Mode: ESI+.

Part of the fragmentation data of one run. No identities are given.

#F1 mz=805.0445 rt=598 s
108.086 / 17
175.137 / 15
287.943 / 12
309.279 / 25
371.246 / 13
570.385 / 12
590.927 / 11
760.539 / 13
774.032 / 21
800.539 / 11
801.550 / 19
802.567 / 17
803.523 / 13
805.039 / 100

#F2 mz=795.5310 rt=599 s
109.103 / 5
210.907 / 6
309.279 / 6
310.292 / 5
369.347 / 5
717.005 / 7
759.451 / 5
761.535 / 8
792.078 / 7
792.572 / 10
793.078 / 7
793.530 / 6
793.852 / 6
795.533 / 100

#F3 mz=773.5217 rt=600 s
110.070 / 6
309.282 / 13
310.283 / 5
315.218 / 4
415.213 / 3
569.704 / 4
738.495 / 7
739.503 / 3
769.513 / 7
770.021 / 6
770.194 / 4
771.041 / 4
771.551 / 7
773.522 / 100

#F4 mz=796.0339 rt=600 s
137.105 / 4
268.939 / 5
309.280 / 12
632.938 / 4
638.838 / 4
716.490 / 4
760.533 / 4
777.464 / 4
792.542 / 7
793.045 / 9
793.572 / 8
794.066 / 7
794.529 / 10
796.037 / 100

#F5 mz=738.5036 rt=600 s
83.048 / 7
283.272 / 12
283.301 / 6
309.284 / 10
570.374 / 6
669.939 / 7
685.428 / 10
686.477 / 8
719.537 / 7
720.463 / 6
723.735 / 7
736.017 / 7
736.493 / 13
738.500 / 100

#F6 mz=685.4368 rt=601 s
682.491 / 1
685.437 / 100

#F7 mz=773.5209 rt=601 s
309.280 / 20
441.312 / 4
543.365 / 6
685.442 / 6
686.992 / 4
710.494 / 5
738.501 / 7
753.545 / 5
769.515 / 6
770.026 / 14
770.584 / 4
771.060 / 9
771.560 / 6
773.519 / 100

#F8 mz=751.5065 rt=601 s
123.123 / 6
147.119 / 7
217.123 / 8
309.280 / 18
310.283 / 7
348.995 / 8
685.440 / 15
687.642 / 7
747.508 / 9
748.514 / 7
748.981 / 9
749.527 / 14
749.872 / 16
751.506 / 100

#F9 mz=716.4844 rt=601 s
81.034 / 5
244.195 / 7
251.040 / 6
283.279 / 6
310.706 / 5
439.210 / 5
495.264 / 6
504.324 / 7
607.385 / 8
641.427 / 5
681.482 / 6
712.960 / 5
713.698 / 5
716.487 / 100

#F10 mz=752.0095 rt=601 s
87.055 / 19
309.280 / 17
607.392 / 8
664.478 / 8
685.443 / 26
691.907 / 9
692.908 / 7
709.729 / 12
747.997 / 8
749.512 / 21
749.839 / 15
750.176 / 17
750.482 / 11
752.013 / 100

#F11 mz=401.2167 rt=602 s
126.965 / 7
352.677 / 58
353.182 / 23
353.679 / 28
354.184 / 21
354.673 / 14
357.994 / 6
360.193 / 8
373.202 / 6
378.008 / 7
389.704 / 15
389.734 / 6
391.212 / 10
399.307 / 100

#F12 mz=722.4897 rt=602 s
439.203 / 11
495.263 / 8
551.329 / 16
552.327 / 5
607.392 / 10
608.397 / 4
663.457 / 22
664.456 / 9
685.436 / 100
686.439 / 24

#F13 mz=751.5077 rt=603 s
233.131 / 5
287.147 / 7
309.278 / 12
607.346 / 5
666.481 / 5
685.425 / 22
691.906 / 6
717.003 / 7
745.731 / 5
747.988 / 5
749.500 / 16
749.604 / 5
749.841 / 5
751.505 / 100

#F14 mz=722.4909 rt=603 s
383.138 / 5
439.206 / 6
495.265 / 9
551.330 / 7
607.387 / 8
663.456 / 29
664.458 / 14
685.436 / 100
686.439 / 28
687.442 / 4

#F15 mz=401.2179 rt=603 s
115.961 / 11
265.053 / 7
272.090 / 8
278.081 / 8
285.962 / 7
292.079 / 8
352.680 / 83
353.180 / 31
353.675 / 28
354.678 / 16
361.225 / 8
389.708 / 11
390.705 / 12
399.304 / 100

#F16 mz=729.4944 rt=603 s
685.435 / 100
686.439 / 59
687.444 / 16
729.494 / 8

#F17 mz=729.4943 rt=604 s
685.435 / 100
686.440 / 57
687.441 / 13
729.495 / 12

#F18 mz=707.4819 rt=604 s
267.844 / 12
439.195 / 11
495.263 / 24
496.271 / 15
551.321 / 17
583.419 / 10
607.395 / 22
608.401 / 12
663.445 / 18
705.473 / 20
705.518 / 22
705.815 / 14
705.956 / 14
707.477 / 100

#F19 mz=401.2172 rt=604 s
191.140 / 9
229.107 / 7
231.063 / 7
238.026 / 8
262.050 / 15
265.052 / 12
278.086 / 9
352.677 / 34
353.181 / 13
353.679 / 24
354.186 / 9
374.187 / 8
389.709 / 11
399.307 / 100

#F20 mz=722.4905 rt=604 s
383.140 / 6
439.201 / 6
495.269 / 10
551.327 / 9
552.332 / 5
607.394 / 9
608.403 / 5
663.456 / 24
664.459 / 17
685.437 / 100
686.442 / 31

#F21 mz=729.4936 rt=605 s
685.436 / 100
686.440 / 55
687.443 / 15
729.493 / 10

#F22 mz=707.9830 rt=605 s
439.200 / 4
467.306 / 5
495.260 / 5
551.324 / 6
663.459 / 10
664.459 / 7
705.000 / 5
705.496 / 5
706.150 / 100
707.984 / 43

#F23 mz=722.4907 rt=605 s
439.201 / 5
495.264 / 8
496.270 / 7
551.331 / 7
607.386 / 11
663.454 / 22
664.455 / 8
685.437 / 100
686.441 / 27

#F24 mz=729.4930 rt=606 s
685.438 / 100
686.440 / 56
687.443 / 17
725.827 / 5
729.494 / 19

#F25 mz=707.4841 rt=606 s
99.079 / 8
366.243 / 6
415.941 / 6
435.957 / 10
439.193 / 8
495.272 / 7
551.332 / 9
629.112 / 8
633.405 / 7
663.459 / 20
664.461 / 13
705.481 / 7
705.831 / 11
707.484 / 100

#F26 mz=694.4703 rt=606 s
102.097 / 10
117.095 / 17
175.133 / 10
194.121 / 11
247.824 / 12
259.851 / 9
309.216 / 12
313.186 / 13
377.246 / 9
438.790 / 10
515.264 / 9
528.253 / 9
692.496 / 19
694.475 / 100

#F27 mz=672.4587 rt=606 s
140.984 / 7
173.078 / 12
178.131 / 7
203.069 / 7
302.842 / 9
310.284 / 15
319.007 / 7
337.163 / 8
455.098 / 10
508.965 / 8
525.343 / 7
647.421 / 8
669.337 / 9
672.458 / 100

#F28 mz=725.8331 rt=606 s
439.206 / 5
495.265 / 5
551.329 / 4
607.390 / 4
663.456 / 11
664.455 / 6
685.438 / 100
686.440 / 53
687.443 / 12
725.822 / 5

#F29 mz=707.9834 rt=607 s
309.280 / 4
663.458 / 9
706.149 / 72
706.483 / 100
707.982 / 32

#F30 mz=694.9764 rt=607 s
81.031 / 18
159.150 / 20
166.131 / 16
195.806 / 17
234.177 / 16
247.828 / 18
267.179 / 22
273.191 / 21
380.448 / 20
406.180 / 17
505.342 / 27
692.220 / 21
692.439 / 17
694.972 / 100

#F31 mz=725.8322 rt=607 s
495.266 / 6
551.334 / 7
552.334 / 5
663.452 / 12
664.452 / 4
685.437 / 100
686.440 / 45
687.449 / 9
725.833 / 8

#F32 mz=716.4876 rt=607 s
186.117 / 7
227.809 / 8
247.164 / 7
247.828 / 8
286.182 / 8
309.273 / 7
459.311 / 7
495.258 / 7
649.695 / 8
669.960 / 7
713.956 / 9
714.454 / 7
714.483 / 7
716.484 / 100

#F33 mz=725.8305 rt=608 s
495.268 / 6
607.389 / 4
663.456 / 6
664.461 / 8
685.436 / 100
686.440 / 54
687.441 / 14
724.000 / 4
724.247 / 4
725.828 / 19

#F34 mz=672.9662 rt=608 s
173.078 / 6
217.103 / 7
247.909 / 7
261.109 / 6
281.031 / 7
301.071 / 8
308.191 / 8
309.280 / 30
321.078 / 7
418.256 / 9
479.346 / 7
529.257 / 7
637.966 / 8
672.967 / 100

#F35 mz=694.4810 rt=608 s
81.028 / 12
217.045 / 11
239.824 / 10
267.177 / 10
309.275 / 33
312.214 / 11
362.196 / 11
389.252 / 13
523.040 / 10
691.413 / 10
691.495 / 17
692.495 / 13
692.558 / 17
694.472 / 100

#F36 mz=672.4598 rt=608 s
145.023 / 9
177.115 / 10
191.067 / 10
252.097 / 12
271.139 / 13
283.259 / 10
321.144 / 10
329.734 / 10
357.085 / 9
429.308 / 10
453.116 / 11
628.938 / 10
666.037 / 11
672.452 / 100

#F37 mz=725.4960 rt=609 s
439.191 / 4
495.264 / 8
551.329 / 8
663.454 / 8
664.451 / 6
685.435 / 100
685.497 / 7
686.442 / 39
687.441 / 7
694.490 / 5
725.497 / 50

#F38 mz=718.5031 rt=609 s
133.088 / 10
227.809 / 9
305.209 / 31
306.204 / 11
322.205 / 10
546.370 / 9
663.480 / 13
685.975 / 19
715.251 / 9
715.476 / 9
715.814 / 35
716.150 / 17
716.487 / 100
716.994 / 76

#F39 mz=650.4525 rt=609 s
150.101 / 10
335.212 / 9
349.201 / 9
403.003 / 8
411.364 / 8
415.230 / 8
455.304 / 8
550.466 / 8
564.406 / 9
646.946 / 9
647.419 / 12
648.431 / 10
648.480 / 14
650.452 / 100

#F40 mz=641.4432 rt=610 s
123.043 / 8
173.073 / 7
217.048 / 7
227.030 / 7
233.078 / 8
249.114 / 7
302.693 / 9
380.303 / 11
491.199 / 7
597.006 / 7
616.967 / 9
637.970 / 8
639.011 / 9
641.441 / 100

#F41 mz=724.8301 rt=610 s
158.963 / 6
243.155 / 9
350.214 / 7
454.660 / 9
551.308 / 9
663.445 / 8
677.404 / 6
685.435 / 100
686.444 / 22
694.469 / 8
706.475 / 7
709.482 / 6
710.463 / 7
724.826 / 63

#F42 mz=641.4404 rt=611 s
87.044 / 10
227.085 / 11
292.685 / 13
357.018 / 12
475.040 / 10
497.257 / 10
528.848 / 12
579.053 / 10
580.044 / 12
638.104 / 11
638.455 / 40
639.362 / 23
639.800 / 13
641.443 / 100

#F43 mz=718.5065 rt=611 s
117.088 / 13
285.862 / 15
342.223 / 13
351.219 / 20
466.805 / 13
495.266 / 23
525.847 / 19
714.991 / 20
715.469 / 41
715.811 / 29
716.148 / 29
716.486 / 100
716.811 / 14
716.986 / 87

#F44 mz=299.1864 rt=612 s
100.076 / 7
133.091 / 11
213.004 / 7
226.124 / 6
235.012 / 9
252.152 / 6
253.180 / 9
259.083 / 11
282.272 / 6
290.869 / 8
297.191 / 11
299.188 / 100

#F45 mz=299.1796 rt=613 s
90.049 / 9
108.083 / 11
184.065 / 9
184.891 / 6
189.081 / 7
198.118 / 7
200.194 / 9
221.063 / 7
227.938 / 7
231.179 / 6
239.065 / 9
253.183 / 10
254.233 / 6
299.183 / 100

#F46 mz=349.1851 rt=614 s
115.964 / 3
128.065 / 2
129.985 / 3
133.977 / 2
213.849 / 3
229.007 / 3
236.927 / 4
293.139 / 2
295.066 / 2
330.950 / 2
331.001 / 2
347.149 / 7
347.204 / 4
349.183 / 100

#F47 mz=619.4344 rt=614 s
227.935 / 17
243.937 / 21
246.919 / 21
266.922 / 23
274.932 / 24
331.958 / 27
371.963 / 22
393.961 / 32
413.978 / 23
455.985 / 26
476.000 / 38
477.986 / 61
540.008 / 100
558.011 / 25

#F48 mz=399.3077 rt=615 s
115.959 / 4
117.963 / 5
133.978 / 10
201.997 / 5
221.004 / 5
236.988 / 4
299.113 / 4
309.971 / 5
315.019 / 5
370.241 / 6
387.001 / 4
397.175 / 11
397.289 / 10
399.305 / 100

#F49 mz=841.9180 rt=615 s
231.062 / 14
429.295 / 15
756.497 / 15
802.038 / 19
837.523 / 18
838.563 / 31
839.025 / 15
839.077 / 19
839.256 / 15
839.550 / 32
840.072 / 37
840.219 / 20
840.344 / 60
841.919 / 100

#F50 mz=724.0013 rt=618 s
133.958 / 16
197.129 / 19
267.184 / 20
306.201 / 21
376.900 / 16
409.263 / 20
458.299 / 20
498.654 / 20
611.911 / 19
685.432 / 100
720.480 / 25
721.444 / 18
722.483 / 17
724.001 / 36

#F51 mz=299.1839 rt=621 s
129.998 / 9
175.036 / 5
231.061 / 6
231.086 / 5
249.062 / 6
253.162 / 9
297.119 / 4
297.193 / 5
299.181 / 100

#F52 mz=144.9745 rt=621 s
121.966 / 100
131.963 / 18

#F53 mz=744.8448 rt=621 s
95.011 / 12
227.805 / 12
309.275 / 16
539.032 / 16
640.926 / 12
660.472 / 12
687.509 / 12
710.875 / 14
725.832 / 18
726.156 / 16
742.867 / 13
743.007 / 29
743.187 / 19
744.845 / 100

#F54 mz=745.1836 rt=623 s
228.812 / 7
328.171 / 7
354.989 / 6
447.276 / 7
519.342 / 6
666.761 / 7
709.493 / 7
734.990 / 6
741.528 / 7
742.167 / 8
742.509 / 19
743.522 / 12
743.564 / 13
745.177 / 100

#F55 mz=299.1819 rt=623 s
115.077 / 8
133.091 / 7
173.091 / 8
177.109 / 7
184.884 / 12
225.123 / 6
231.030 / 6
231.061 / 6
255.056 / 6
293.054 / 6
297.166 / 5
299.183 / 100

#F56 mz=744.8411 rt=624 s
113.060 / 4
234.181 / 4
319.000 / 4
404.280 / 8
525.851 / 5
529.925 / 6
532.352 / 4
574.952 / 6
669.261 / 4
738.947 / 6
739.930 / 6
741.879 / 4
743.206 / 4
744.841 / 100

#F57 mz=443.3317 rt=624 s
156.947 / 4
173.080 / 5
215.055 / 4
255.104 / 4
256.937 / 4
273.032 / 5
323.166 / 5
387.233 / 4
389.722 / 7
401.095 / 5
419.001 / 5
441.215 / 9
441.317 / 13
443.336 / 100

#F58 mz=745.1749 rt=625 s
229.135 / 4
256.161 / 5
305.870 / 5
309.226 / 4
309.282 / 6
489.051 / 6
511.029 / 5
725.884 / 5
732.849 / 5
741.372 / 8
741.563 / 7
742.775 / 5
743.534 / 17
745.178 / 100

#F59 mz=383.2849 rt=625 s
90.977 / 58
132.983 / 65
135.010 / 53
137.056 / 60
137.133 / 63
195.059 / 51
264.027 / 49
312.987 / 49
315.219 / 100
323.176 / 72
338.338 / 49
381.025 / 53
381.159 / 86
381.229 / 49

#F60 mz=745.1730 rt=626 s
343.907 / 6
359.769 / 7
387.238 / 7
437.287 / 6
516.333 / 5
680.458 / 8
717.481 / 5
726.172 / 6
737.840 / 6
742.500 / 11
743.192 / 7
743.472 / 8
743.517 / 19
745.181 / 100

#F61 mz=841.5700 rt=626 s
215.149 / 17
261.134 / 11
351.986 / 13
531.826 / 11
687.976 / 10
706.913 / 11
738.755 / 10
778.506 / 13
837.593 / 10
838.579 / 13
839.059 / 10
839.262 / 18
839.846 / 12
841.581 / 100

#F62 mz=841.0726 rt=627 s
336.727 / 45
486.329 / 36
560.563 / 35
624.703 / 41
669.068 / 32
690.994 / 40
698.469 / 38
710.056 / 38
759.995 / 32
778.528 / 46
837.586 / 68
838.577 / 52
839.101 / 48
841.076 / 100

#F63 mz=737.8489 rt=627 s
81.033 / 27
115.074 / 27
117.095 / 25
157.119 / 26
233.179 / 33
524.356 / 39
669.445 / 27
699.475 / 28
734.500 / 33
734.820 / 43
735.000 / 28
735.157 / 74
735.498 / 100
736.177 / 40

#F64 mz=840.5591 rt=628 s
185.123 / 31
372.120 / 39
413.301 / 35
551.268 / 30
574.898 / 33
595.833 / 29
745.182 / 29
754.527 / 33
804.626 / 31
827.570 / 29
836.540 / 31
838.079 / 38
838.154 / 34
840.571 / 100

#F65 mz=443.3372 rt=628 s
129.988 / 4
147.009 / 5
156.990 / 8
173.078 / 12
190.130 / 5
195.021 / 4
284.908 / 5
285.123 / 4
336.075 / 4
441.184 / 5
441.228 / 4
441.332 / 11
441.519 / 6
443.335 / 100

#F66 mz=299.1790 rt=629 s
76.935 / 63
158.942 / 60
203.095 / 73
233.069 / 63
240.143 / 83
243.120 / 57
253.178 / 53
274.096 / 80
279.159 / 57
297.169 / 100
297.213 / 57

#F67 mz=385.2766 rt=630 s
90.973 / 56
123.041 / 34
173.076 / 37
179.107 / 49
213.105 / 34
237.104 / 39
247.239 / 37
270.070 / 49
317.089 / 56
325.166 / 41
339.040 / 42
382.013 / 37
383.282 / 100
383.314 / 51

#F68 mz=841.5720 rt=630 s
99.082 / 17
185.119 / 15
197.075 / 17
254.899 / 13
387.220 / 12
494.824 / 12
580.386 / 12
754.496 / 15
765.131 / 19
765.185 / 12
838.918 / 12
839.464 / 21
839.585 / 18
841.583 / 100
